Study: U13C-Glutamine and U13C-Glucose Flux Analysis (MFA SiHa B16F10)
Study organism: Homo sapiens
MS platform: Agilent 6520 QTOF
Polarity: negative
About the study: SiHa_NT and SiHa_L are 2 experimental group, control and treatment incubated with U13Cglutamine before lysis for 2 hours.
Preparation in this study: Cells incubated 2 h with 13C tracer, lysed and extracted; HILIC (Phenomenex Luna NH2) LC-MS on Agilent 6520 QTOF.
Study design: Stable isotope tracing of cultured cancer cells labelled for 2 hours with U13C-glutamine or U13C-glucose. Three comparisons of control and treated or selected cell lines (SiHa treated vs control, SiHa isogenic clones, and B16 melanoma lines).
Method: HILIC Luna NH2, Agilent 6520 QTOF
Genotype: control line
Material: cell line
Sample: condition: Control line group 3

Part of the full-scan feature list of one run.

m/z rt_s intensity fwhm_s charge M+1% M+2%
980.016 842 2.3e5 5 1 21 4
119.036 842 3.5e4 5 1 9 -
805.984 842 2.9e4 5 1 19 -
1040.038 842 1.5e4 5 1 25 -
965.999 842 4.3e3 5 1 81 21
122.968 844 1.4e4 79 - - -
116.963 857 7.7e3 158 - - -
194.939 863 3.9e3 223 1 12 16
96.970 882 5.8e3 23 - - -
122.971 883 8.8e3 29 - - -
168.043 884 1.1e4 27 1 8 -
242.080 885 1.0e4 23 - - -
182.058 886 6.3e3 22 - - -
244.051 888 4.3e3 20 - - -
1040.037 889 7.8e3 4 1 26 -
328.058 915 9.1e4 26 1 15 8
635.141 915 2.6e4 17 1 28 18
310.087 915 4.8e3 24 - - -
306.077 916 5.9e5 23 1 13 7
679.105 916 7.5e3 20 1 30 -
660.132 916 5.5e3 15 1 37 -
254.077 916 4.2e3 23 1 16 -
272.089 917 2.5e4 23 - - -
350.040 917 2.3e4 29 1 18 -
143.046 917 7.4e3 23 1 7 -
375.031 917 6.9e3 23 1 28 -
128.035 917 4.9e3 23 - - -
657.123 918 1.3e4 20 - - -
353.049 919 1.7e5 19 1 21 7
682.114 919 4.0e3 14 1 43 19
372.022 921 8.1e3 33 - - -
344.032 921 7.3e3 30 1 19 -
366.015 923 4.3e3 31 1 17 -
1040.038 925 9.8e3 6 1 20 -
526.165 926 3.0e4 21 1 33 -
295.043 929 5.9e3 19 1 32 -
229.135 939 1.1e4 20 1 17 -
307.110 940 6.4e4 18 - - -
333.091 940 1.2e4 20 1 22 -
373.084 940 6.5e3 17 - - -
309.106 940 4.4e3 17 - - -
248.973 941 9.1e3 113 - - -
289.101 942 6.8e4 18 1 18 8
355.072 942 1.7e4 17 - - -
232.924 942 8.4e3 86 - - -
507.055 947 4.7e3 20 - - -
161.045 949 4.4e3 14 - - -
174.042 951 9.7e3 13 - - -
261.073 951 6.9e3 11 1 18 -
189.053 951 6.7e3 12 - - -
233.068 951 5.4e3 10 1 17 -
147.030 951 4.8e3 17 1 15 -
218.067 951 3.9e3 12 - - -
231.063 952 2.0e4 11 - - -
263.079 952 4.4e3 13 1 20 -
272.002 955 5.4e3 27 - - -
115.051 956 1.1e4 18 - - -
327.996 956 7.1e3 25 - - -
465.028 957 5.8e3 18 - - -
517.111 957 4.5e3 24 1 26 17
421.064 958 4.8e4 17 1 13 3
96.970 958 1.3e4 21 - - -
632.098 958 9.7e3 14 1 18 -
112.042 958 4.1e3 20 - - -
232.011 959 3.6e4 25 1 6 -
443.046 959 2.6e4 19 - - -
78.960 959 1.6e4 22 - - -
351.969 959 6.8e3 18 1 8 -
487.010 959 4.4e3 21 - - -
210.028 960 5.8e4 22 1 7 -
654.081 960 1.1e4 13 1 22 -
192.018 960 1.1e4 21 - - -
289.995 960 9.8e3 18 - - -
676.063 960 7.4e3 16 1 19 -
288.003 960 6.3e3 19 1 17 -
459.020 960 4.5e3 18 - - -
198.918 960 3.9e3 16 - - -
198.953 960 3.9e3 10 - - -
311.976 961 1.0e4 17 - - -
253.992 961 4.3e3 20 - - -
120.981 962 8.4e3 24 - - -
247.985 962 4.7e3 25 - - -
117.017 963 9.1e3 22 - - -
343.974 964 4.7e3 26 - - -
236.988 965 6.9e3 30 - - -
136.024 967 1.2e4 22 - - -
137.027 967 4.5e3 30 - - -
133.014 968 3.3e4 23 - - -
134.018 968 6.4e3 22 - - -
613.122 969 1.5e4 27 - - -
135.021 969 1.2e4 23 - - -
115.004 969 7.9e3 23 - - -
608.079 973 8.9e3 23 - - -
636.084 973 5.9e3 18 - - -
634.075 974 7.3e3 20 - - -
633.071 974 3.9e3 17 - - -
606.074 975 7.3e4 24 - - -
614.103 975 2.7e4 24 - - -
1040.038 976 7.6e3 7 - - -
617.111 976 7.1e3 23 1 38 79
